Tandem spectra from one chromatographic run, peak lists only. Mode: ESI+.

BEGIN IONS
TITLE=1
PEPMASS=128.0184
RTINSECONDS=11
128.0188 999
123.0121 136
111.0053 54
110.0100 202
106.0058 78
105.0007 63
104.9724 106
102.9733 94
93.0157 157
86.9931 118
84.9614 118
82.0142 199
END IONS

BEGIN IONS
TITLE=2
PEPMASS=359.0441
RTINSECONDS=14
359.0455 999
330.9336 10
319.8861 10
316.0499 9
315.0597 34
301.0353 98
299.0068 9
287.0515 21
270.0514 20
269.0484 155
266.8627 8
257.0533 11
253.0608 14
243.0312 9
232.9028 24
228.0246 9
226.0097 9
204.0212 19
203.0741 8
199.9921 70
180.8946 9
153.9855 8
138.0534 23
134.0209 12
126.9751 11
104.9898 10
96.9222 33
89.9741 8
END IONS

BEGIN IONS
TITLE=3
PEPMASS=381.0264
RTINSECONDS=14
381.0248 663
379.0052 48
353.0305 51
345.0016 32
337.0264 35
335.0221 48
323.0226 68
321.0034 21
313.0458 25
293.1660 21
264.8463 30
257.0517 25
256.8238 23
255.0336 111
247.2086 24
221.0697 35
207.9565 25
207.0172 25
204.0599 61
203.0528 999
200.8580 30
199.9890 144
198.8635 57
196.8639 61
164.8310 32
154.9661 25
82.9447 42
80.9477 117
END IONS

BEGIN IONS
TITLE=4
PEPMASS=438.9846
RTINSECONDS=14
421.0269 14
405.0166 15
404.0108 120
403.0772 18
403.0082 999
398.0012 11
396.9868 24
392.2071 12
390.9800 28
383.0232 16
382.0233 54
381.0261 158
375.0087 12
360.9986 11
323.0183 15
302.9863 13
267.0304 14
261.0149 22
255.0250 16
240.0065 14
206.2182 17
200.8682 13
199.9919 28
198.8588 27
196.8680 15
191.0406 17
98.9180 12
80.9469 107
END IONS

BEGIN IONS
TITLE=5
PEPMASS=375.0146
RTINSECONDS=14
375.0146 999
340.9851 34
339.0459 37
337.0615 76
333.9886 39
332.0439 53
331.9734 39
331.0501 117
331.0164 31
317.0582 31
316.7126 34
315.3053 38
306.9592 39
285.0189 57
256.8213 98
240.9949 32
220.9093 32
219.1011 34
216.9553 30
212.9721 34
203.0574 36
191.0414 273
180.9532 33
178.9896 30
154.9655 40
98.9197 45
82.9429 38
80.9470 115
END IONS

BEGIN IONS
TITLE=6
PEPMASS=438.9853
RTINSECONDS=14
421.0164 28
404.0085 156
403.0088 999
396.9999 74
394.9968 23
390.9817 39
383.0178 18
382.0322 30
381.0248 162
340.9170 18
335.0259 22
332.8965 19
291.0182 17
290.8834 18
269.0501 19
261.0152 17
258.9806 34
256.8241 28
238.9553 17
234.9031 18
219.0816 23
206.8955 22
204.0493 22
199.9902 40
198.8599 29
191.0405 32
186.9123 17
80.9467 110
END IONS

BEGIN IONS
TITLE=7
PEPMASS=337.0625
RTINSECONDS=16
337.0631 999
293.0742 18
279.0595 77
275.0675 7
261.0441 8
247.0649 34
235.0633 17
234.0591 6
233.0527 30
221.0873 22
221.0516 7
217.0568 13
205.0305 9
204.0826 7
204.0252 121
203.0793 60
190.0105 6
189.0676 6
182.0437 17
178.0086 19
175.0457 29
174.0134 6
173.1408 7
164.0339 8
160.0355 11
146.0195 23
138.0519 16
132.0019 29
END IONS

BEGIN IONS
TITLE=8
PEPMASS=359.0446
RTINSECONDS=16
359.0445 999
339.0448 16
315.0650 38
313.0353 20
301.0378 70
300.9357 11
289.9801 13
287.0642 51
271.0688 13
270.0501 16
269.0490 239
267.9308 12
260.2138 11
257.0505 22
255.0298 39
244.9805 18
241.0150 16
239.1213 11
204.0218 36
203.0766 11
199.9924 102
191.0402 14
180.8948 17
178.0114 20
159.0296 12
138.0498 18
134.0236 27
132.0053 26
END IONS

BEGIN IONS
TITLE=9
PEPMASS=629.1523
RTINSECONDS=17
629.1544 65
339.0674 21
338.0671 131
337.0629 999
316.0845 16
315.0808 105
279.0592 15
203.0747 17
END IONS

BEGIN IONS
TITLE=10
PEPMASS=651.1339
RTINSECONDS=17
651.1343 273
438.9844 14
403.0109 21
381.0230 14
375.0115 11
361.0461 14
360.0456 86
359.0439 588
337.0618 35
317.0847 23
316.0842 103
315.0807 999
269.0471 30
203.0536 22
199.9884 15
END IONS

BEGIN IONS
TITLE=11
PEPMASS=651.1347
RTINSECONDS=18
651.1353 296
361.0475 19
360.0445 85
359.0439 605
337.0627 28
317.0852 31
316.0832 88
315.0808 999
269.0507 18
199.9907 13
END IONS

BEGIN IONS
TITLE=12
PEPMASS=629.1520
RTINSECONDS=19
629.1541 72
339.0687 23
338.0656 131
337.0625 999
316.0827 14
315.0805 109
247.0626 14
204.0240 19
END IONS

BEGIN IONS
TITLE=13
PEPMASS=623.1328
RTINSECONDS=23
623.1344 476
558.0181 137
540.0079 287
477.9873 67
475.9961 52
455.9845 74
415.9682 53
413.9756 41
393.9726 77
349.0575 227
337.0647 43
333.0506 54
332.0516 86
331.0490 999
315.0775 91
305.0639 67
287.0562 139
245.9355 44
229.9200 45
225.0537 65
END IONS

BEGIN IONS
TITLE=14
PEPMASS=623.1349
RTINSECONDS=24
623.1353 544
558.0139 69
541.0085 80
540.0059 395
477.9928 154
475.9935 42
455.9810 52
395.9679 42
393.9675 74
353.9511 40
349.0581 132
337.0598 49
332.0529 102
331.9512 40
331.0466 999
315.0792 42
305.0706 108
289.9416 72
287.0535 170
247.9428 40
228.9045 51
END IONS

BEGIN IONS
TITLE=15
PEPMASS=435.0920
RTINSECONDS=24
359.0308 26
353.0117 24
350.0612 37
349.0584 169
337.0645 53
332.0508 102
331.0443 999
330.9586 47
316.0791 40
315.1466 27
315.0828 37
307.0768 30
305.0670 91
293.0959 48
288.0559 55
287.0459 40
265.0443 31
262.0875 25
256.0553 39
251.0369 53
244.0663 22
243.0656 87
225.0554 47
220.1631 22
207.0447 44
206.0730 22
190.0355 26
186.1062 29
END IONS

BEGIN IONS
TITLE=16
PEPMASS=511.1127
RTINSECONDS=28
494.9801 51
490.9006 33
429.0419 30
383.0169 34
381.0274 66
353.0423 33
351.0599 29
349.0467 139
335.0272 54
333.0604 29
332.0498 170
331.2238 27
331.0454 999
330.9625 29
305.0681 187
289.0307 48
288.0598 55
287.0578 139
274.0603 45
269.0463 43
261.0739 33
245.0452 32
243.0586 41
231.0555 41
225.0560 85
207.0431 82
202.0539 44
153.0677 38
END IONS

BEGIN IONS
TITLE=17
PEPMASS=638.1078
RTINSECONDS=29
564.9962 36
553.0764 49
533.0884 67
504.7840 40
491.0807 34
480.0108 40
473.0591 69
460.9578 38
458.0860 34
435.0753 49
431.6743 34
404.9669 32
389.0343 49
359.0300 51
349.0193 55
347.0185 113
331.0466 32
315.0800 67
294.1483 67
294.0988 135
293.1021 999
293.0603 55
276.1553 47
247.0903 61
243.0674 111
217.9190 95
205.1551 77
132.0655 73
END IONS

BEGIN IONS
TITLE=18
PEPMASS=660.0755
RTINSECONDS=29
557.0705 46
520.0757 50
512.0865 46
488.0410 50
479.0472 62
478.9996 110
478.0362 58
476.0267 62
455.9175 52
440.9786 52
429.0505 50
405.0132 79
404.0175 60
403.0041 58
386.0517 54
381.0409 79
379.0591 54
370.3027 54
368.9961 143
367.1622 52
353.0245 48
316.2608 48
316.0775 62
316.0332 89
315.0836 999
310.9855 64
259.0282 52
247.0161 50
END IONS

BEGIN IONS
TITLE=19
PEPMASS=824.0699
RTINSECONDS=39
731.9349 75
719.9390 81
712.0152 69
654.0953 66
651.8411 87
644.1505 58
644.0113 999
600.0394 84
597.0244 61
573.4930 84
560.0599 81
526.8977 58
522.3690 92
517.5815 87
498.0876 72
464.5030 92
375.0126 61
369.0038 55
342.8416 58
331.0609 101
315.0799 315
221.0409 78
204.0416 113
203.0525 312
203.0048 66
196.0386 87
188.0706 254
168.0490 81
END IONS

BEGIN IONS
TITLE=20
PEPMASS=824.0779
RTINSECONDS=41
728.0459 64
710.0055 61
708.0417 75
677.1451 61
665.0933 59
662.0305 68
656.8047 99
645.9946 77
645.0162 129
644.9716 123
644.0089 999
624.9598 125
618.9202 72
607.9759 85
588.3876 79
578.0135 85
494.1220 72
416.0220 70
375.0030 64
345.0468 75
344.9276 79
331.1025 68
315.0793 64
247.1313 68
206.1212 72
203.0539 767
147.0015 75
143.0171 88
END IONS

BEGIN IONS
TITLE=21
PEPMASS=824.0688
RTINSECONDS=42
798.9387 66
692.1010 63
679.9659 69
658.9468 69
655.8540 84
645.1397 66
645.0061 200
644.2784 129
644.1137 169
644.0070 999
642.9480 76
614.8834 87
609.9742 58
609.1413 74
604.6573 84
566.9734 82
548.0146 61
542.9752 76
463.8738 69
460.9582 63
451.5430 84
315.0826 92
219.8958 100
210.0436 97
203.0549 348
201.1029 76
200.0715 79
197.0816 58
END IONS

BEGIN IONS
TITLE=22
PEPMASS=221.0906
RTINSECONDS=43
221.0914 999
209.9940 80
205.0579 100
204.9427 57
204.0612 77
201.9972 49
198.0504 77
197.9394 46
193.0032 146
177.1123 45
177.0919 52
176.9808 48
176.1225 103
176.0861 49
175.0865 685
174.0613 46
174.0015 94
168.9700 62
165.0866 52
158.0629 122
156.0372 63
154.9321 62
140.1366 68
140.0721 45
130.0645 52
122.0578 605
102.9698 94
90.9737 185
END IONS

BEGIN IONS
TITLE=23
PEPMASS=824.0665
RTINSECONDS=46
819.4999 26
790.8872 41
764.8466 51
746.8565 28
737.9110 28
725.4498 55
666.0680 56
665.9301 38
659.4303 41
645.0096 194
644.8978 38
644.0804 43
644.0153 999
643.8043 46
643.4188 65
639.7317 31
631.5164 43
623.8051 53
596.8655 89
522.8454 30
513.8866 99
284.8753 48
279.7601 41
204.0612 60
203.0531 627
158.9661 41
END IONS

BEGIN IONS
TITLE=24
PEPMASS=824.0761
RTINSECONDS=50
706.7327 70
702.4949 76
697.5345 67
665.7913 73
647.8329 93
645.9990 96
645.0114 169
644.0134 999
633.8506 73
632.6882 64
599.3809 84
592.6895 87
591.3398 102
587.0005 151
580.7565 99
576.9819 79
550.9438 84
505.8665 73
464.8124 73
412.9637 76
394.8836 61
318.9444 76
205.0273 79
204.0570 73
203.0534 347
203.0319 128
200.9061 67
132.9813 111
END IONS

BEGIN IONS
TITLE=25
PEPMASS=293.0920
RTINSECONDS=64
291.2065 58
284.9598 67
270.9909 60
251.1183 44
247.0887 67
245.1246 48
239.9773 60
161.0601 88
160.0612 999
132.0634 307
102.0551 69
78.9768 125
END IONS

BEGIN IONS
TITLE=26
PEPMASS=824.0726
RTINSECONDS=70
748.6438 56
744.7368 63
727.0319 61
711.2341 63
697.7623 75
697.0102 86
662.0236 89
655.7928 75
647.0130 56
646.0213 56
645.0182 425
644.9681 54
644.0059 999
642.9088 44
614.9162 58
600.7900 96
577.8460 70
574.7695 54
557.0083 51
544.9453 49
434.9529 58
203.0539 759
203.0205 47
164.9225 47
82.9427 77
END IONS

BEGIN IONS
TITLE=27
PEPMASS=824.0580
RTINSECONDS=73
792.8562 96
736.9204 78
706.7347 49
699.8508 64
679.9014 49
648.0316 119
646.0171 52
645.0118 218
644.9598 125
644.0066 999
643.3806 58
638.1447 90
626.8210 73
622.0312 78
602.0347 58
533.1377 116
497.4369 105
455.9838 102
405.0369 73
341.8671 102
205.1060 151
203.0530 468
188.0624 93
END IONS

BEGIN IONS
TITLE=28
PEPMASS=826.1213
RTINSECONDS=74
822.9454 37
820.7589 51
768.9330 42
694.9455 45
666.3129 36
657.9581 76
650.9379 53
649.0724 34
644.0134 423
632.0718 56
623.0314 122
622.9808 40
622.0277 999
606.6978 53
582.9634 62
541.0135 36
510.9536 36
458.9956 33
339.0260 50
249.0589 53
206.1016 74
205.0969 318
204.0657 76
203.0513 181
189.0653 71
188.0719 101
175.0343 46
159.0919 46
END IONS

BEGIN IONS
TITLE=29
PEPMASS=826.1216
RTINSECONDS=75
747.0216 24
688.0122 34
685.0424 25
645.0164 55
644.0059 443
624.0364 52
623.0242 271
622.0302 999
621.9276 32
621.8663 29
620.8645 27
618.9837 30
600.0807 25
558.0222 24
551.9819 47
540.0076 50
521.7869 54
477.9860 29
427.0461 49
353.9521 42
284.8710 26
265.9606 37
249.0631 68
227.0803 32
206.0977 68
205.0992 245
203.0534 217
188.0707 259
END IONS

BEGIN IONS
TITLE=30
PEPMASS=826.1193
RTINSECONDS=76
804.6020 37
746.9808 36
688.9890 41
680.8408 44
665.5436 48
644.0136 344
624.0393 54
623.0273 182
622.3810 35
622.0323 999
621.9518 84
621.7231 36
618.8788 47
590.5259 33
440.9405 33
393.9303 44
292.9207 33
251.9645 43
249.0562 45
227.0803 68
206.1067 51
205.0986 369
203.9797 49
203.0524 146
189.0768 49
188.0709 379
188.0444 33
175.0325 36
END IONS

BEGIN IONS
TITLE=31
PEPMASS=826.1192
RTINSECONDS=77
774.7101 22
748.0605 27
703.9225 22
694.8454 23
651.0338 29
644.6772 37
644.0099 228
631.0397 27
628.8495 31
624.0202 23
623.9459 50
623.0393 170
622.0301 999
621.9407 52
559.0034 28
540.0122 54
535.2330 21
521.1047 25
478.0002 23
415.9669 22
249.0591 62
228.0836 31
206.1046 61
205.0970 223
203.0503 24
189.0751 64
188.0665 81
118.0644 57
END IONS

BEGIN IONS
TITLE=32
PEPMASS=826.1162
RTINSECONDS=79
818.8750 16
790.0234 18
724.9345 16
722.9449 20
703.3699 15
645.0210 18
644.0118 161
624.0213 49
623.0394 184
622.0273 999
620.0450 19
618.0665 19
591.9194 20
532.8940 15
504.9341 19
394.9669 24
391.9956 17
249.0605 21
227.0785 35
206.1023 28
205.0973 403
204.0597 15
203.0572 52
189.0728 15
188.0735 87
178.8835 15
146.0611 18
136.0070 19
END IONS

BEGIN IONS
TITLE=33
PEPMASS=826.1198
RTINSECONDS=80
721.1082 19
665.0204 19
658.5898 16
654.7798 18
648.9790 12
646.0380 13
645.0167 36
644.0110 112
623.0359 220
622.9153 23
622.0301 999
621.9534 25
621.8953 17
581.0139 12
572.5441 17
536.0745 16
500.0708 18
413.9808 16
341.0019 18
331.9533 17
249.0629 17
209.0895 12
206.1019 14
205.0981 217
203.0509 79
200.9774 16
188.0685 182
143.0748 27
END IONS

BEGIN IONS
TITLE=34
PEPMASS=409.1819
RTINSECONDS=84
376.9659 57
342.9778 75
308.9501 50
289.0806 65
273.1389 62
259.0124 77
257.1106 65
256.0789 70
244.0503 97
227.0783 72
206.1008 207
205.0977 807
189.0747 87
188.0731 999
END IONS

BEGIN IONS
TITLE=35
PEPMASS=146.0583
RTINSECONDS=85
146.0607 999
119.0673 100
118.0642 565
99.0440 76
END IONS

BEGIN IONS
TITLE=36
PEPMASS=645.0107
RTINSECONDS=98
645.0161 999
641.7517 208
636.6453 208
597.9315 252
578.8852 156
515.8317 148
471.0598 235
462.7487 148
461.9419 148
426.0556 417
406.0471 278
402.8719 382
258.9808 208
176.0373 391
175.0248 348
END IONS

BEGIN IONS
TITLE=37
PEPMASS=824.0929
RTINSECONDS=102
776.1304 103
762.9493 76
748.0321 76
744.8975 64
692.7128 70
691.6185 62
690.7509 47
667.7802 85
653.2956 94
646.0349 67
645.0037 117
644.0126 999
631.7335 123
585.1375 73
558.4139 108
504.8464 62
486.9708 67
458.8943 67
425.8569 50
251.0470 76
226.9606 67
203.0537 410
END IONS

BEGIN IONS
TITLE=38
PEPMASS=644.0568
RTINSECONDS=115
602.0283 301
588.9552 460
558.6890 444
552.4225 523
512.9031 460
503.8586 523
462.0361 492
439.1022 365
402.9682 571
388.9491 999
337.2222 507
311.0084 301
265.2820 476
188.9169 349
END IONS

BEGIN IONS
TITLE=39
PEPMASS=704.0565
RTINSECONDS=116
688.0089 46
681.0182 52
672.3184 69
652.8184 36
645.0255 238
644.8566 34
644.8178 37
644.0101 999
643.8986 23
640.7130 36
621.8669 44
570.0333 43
552.8408 31
531.0930 29
528.9576 31
404.9522 29
395.9843 36
391.0272 33
379.9350 30
362.9519 40
304.9087 29
247.0222 47
226.9515 24
80.9453 52
END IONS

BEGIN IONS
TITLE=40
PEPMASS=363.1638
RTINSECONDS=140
363.1640 999
361.2416 112
361.1747 85
334.0688 43
305.1518 38
296.9352 47
273.1273 95
266.9602 69
259.9924 76
258.9797 100
196.9888 88
140.0719 74
81.0692 74
END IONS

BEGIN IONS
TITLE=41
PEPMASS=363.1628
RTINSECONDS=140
363.1614 999
361.2293 229
359.0201 50
345.0875 59
341.2318 50
305.1567 78
301.1703 54
301.1252 55
283.0453 45
264.9232 68
248.9669 78
223.0894 31
219.0142 45
199.0318 75
188.0516 71
152.9867 55
85.0669 88
END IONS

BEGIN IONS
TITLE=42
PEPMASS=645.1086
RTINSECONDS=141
645.1074 999
637.3428 115
597.4805 132
596.8869 212
592.9703 138
568.8273 201
534.0128 166
470.8929 189
470.0837 149
469.0763 763
466.8464 178
463.1371 155
442.9914 144
437.0410 121
422.1016 132
374.9460 149
314.9938 132
294.0518 241
293.0455 471
271.0627 195
232.9840 385
188.9184 224
173.0103 184
END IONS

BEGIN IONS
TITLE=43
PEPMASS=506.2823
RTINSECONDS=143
506.2814 999
504.2913 122
503.0932 88
501.2650 138
492.2829 94
488.3133 188
485.6628 128
484.7584 125
482.5835 97
452.2195 128
391.9801 122
385.0029 122
384.2603 125
376.9104 172
329.1394 88
325.1285 125
316.1144 113
301.9564 110
297.0957 128
238.1875 113
225.1014 88
216.1310 106
208.1429 88
185.0783 147
175.1040 97
175.0720 81
147.0780 200
129.1045 197
END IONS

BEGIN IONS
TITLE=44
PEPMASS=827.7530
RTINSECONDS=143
827.7599 999
825.9264 174
820.1337 131
817.8831 188
811.4340 161
810.9319 181
810.1245 134
786.5995 147
774.1188 154
773.8889 359
755.0457 134
744.3458 201
741.1382 131
704.0530 144
702.6077 241
702.4116 204
686.9359 161
674.7122 137
644.0120 677
491.2093 164
457.3314 137
439.2922 127
425.2273 131
232.9804 144
217.0878 211
209.1165 171
181.0992 161
129.1026 449
END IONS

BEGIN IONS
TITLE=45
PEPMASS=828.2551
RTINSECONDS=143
828.2495 999
826.1624 255
825.4172 289
819.6891 255
810.9204 327
810.7696 228
810.6304 244
810.4559 250
808.0868 266
789.5635 233
748.8890 233
746.7341 233
670.3381 316
644.0086 255
586.4539 294
467.2544 222
313.1665 266
241.1117 233
240.1363 533
213.0885 239
204.0536 233
203.0594 222
195.1122 411
187.1467 350
187.0751 222
174.1046 333
149.0204 333
129.1045 305
END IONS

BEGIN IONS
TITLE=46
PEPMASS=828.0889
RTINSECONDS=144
828.0898 999
824.9456 206
819.4609 100
816.8428 100
814.3804 112
798.2181 156
784.2286 115
777.0689 129
749.3932 100
748.0463 159
745.8801 103
745.3919 126
704.4998 123
696.6542 120
650.8931 100
644.0039 138
643.9609 103
640.7668 118
514.2780 97
424.6955 109
391.1869 97
257.1920 103
244.1349 132
217.0850 203
187.0749 118
181.1376 165
175.0378 109
129.1030 191
END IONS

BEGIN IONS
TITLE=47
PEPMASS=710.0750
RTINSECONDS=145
710.0755 486
707.5267 749
695.2172 721
691.2064 541
682.1891 721
673.8922 458
655.9910 652
655.7726 541
638.9220 999
629.5150 541
550.5323 708
529.7743 555
508.0996 472
497.2482 555
452.2177 444
446.9991 472
391.1627 444
352.7512 444
338.1443 444
304.9809 611
258.1097 541
226.1131 486
216.1336 805
189.1314 680
183.0735 541
180.0968 458
129.1003 611
106.0488 597
END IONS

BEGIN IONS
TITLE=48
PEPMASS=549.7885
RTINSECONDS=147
549.7880 999
538.2834 62
510.2184 53
465.4772 44
435.1596 42
410.0271 51
384.2618 43
358.9717 38
342.1607 54
326.9888 37
324.1551 48
307.1164 83
299.0955 41
298.1002 38
297.1583 128
296.1454 96
294.0207 53
274.1153 36
271.0341 53
262.0974 36
215.7879 69
199.0734 70
175.1158 67
174.1323 48
169.0705 37
166.0745 39
136.0727 52
110.0704 292
END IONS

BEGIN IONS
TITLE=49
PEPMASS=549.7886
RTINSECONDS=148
549.7878 999
504.2543 88
427.9589 65
420.8865 59
381.0380 109
363.0155 76
352.9192 63
347.1597 57
342.9065 73
337.0931 73
329.1430 69
327.9794 78
325.1442 122
324.1481 94
306.1257 80
297.1511 166
296.1516 145
253.1659 90
247.0646 57
238.1189 61
232.9804 126
226.1189 65
197.0153 69
183.0911 63
175.1173 153
159.0961 65
139.0744 82
110.0711 191
END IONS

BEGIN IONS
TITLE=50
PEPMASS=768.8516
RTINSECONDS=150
768.8474 999
759.4225 168
758.4124 201
703.5225 84
676.3290 79
652.8713 75
646.3328 84
645.3309 373
586.1949 68
583.8760 99
575.2981 110
537.2933 117
535.9306 88
502.9328 82
495.0089 95
493.9231 68
461.1645 75
454.1746 95
446.2615 115
445.0102 71
444.2106 88
406.9786 75
331.1252 90
313.1174 71
285.1177 124
232.9843 86
221.0023 71
141.0652 82
END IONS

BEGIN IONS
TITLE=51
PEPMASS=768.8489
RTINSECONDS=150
768.8524 999
759.4293 105
758.4273 87
749.0986 44
725.9874 37
715.7365 37
657.8148 40
646.3410 79
645.3549 37
644.7690 32
632.2228 67
630.2062 37
574.3029 154
567.5891 45
460.1653 62
446.2469 36
389.1389 32
359.1314 34
274.1064 59
258.1078 41
256.0943 63
246.8739 43
243.1449 35
232.9860 76
196.0697 36
187.0680 32
169.0629 32
136.0801 32
END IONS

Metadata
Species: Homo sapiens
MS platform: maXis
Preparation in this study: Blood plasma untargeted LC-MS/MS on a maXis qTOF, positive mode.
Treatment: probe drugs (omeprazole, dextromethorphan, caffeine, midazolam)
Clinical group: after antibiotics
Method: LC-MS/MS positive mode maXis
Time: 030 min after dosing
Material: blood plasma
Study: INN - Drug Metabolism Blood
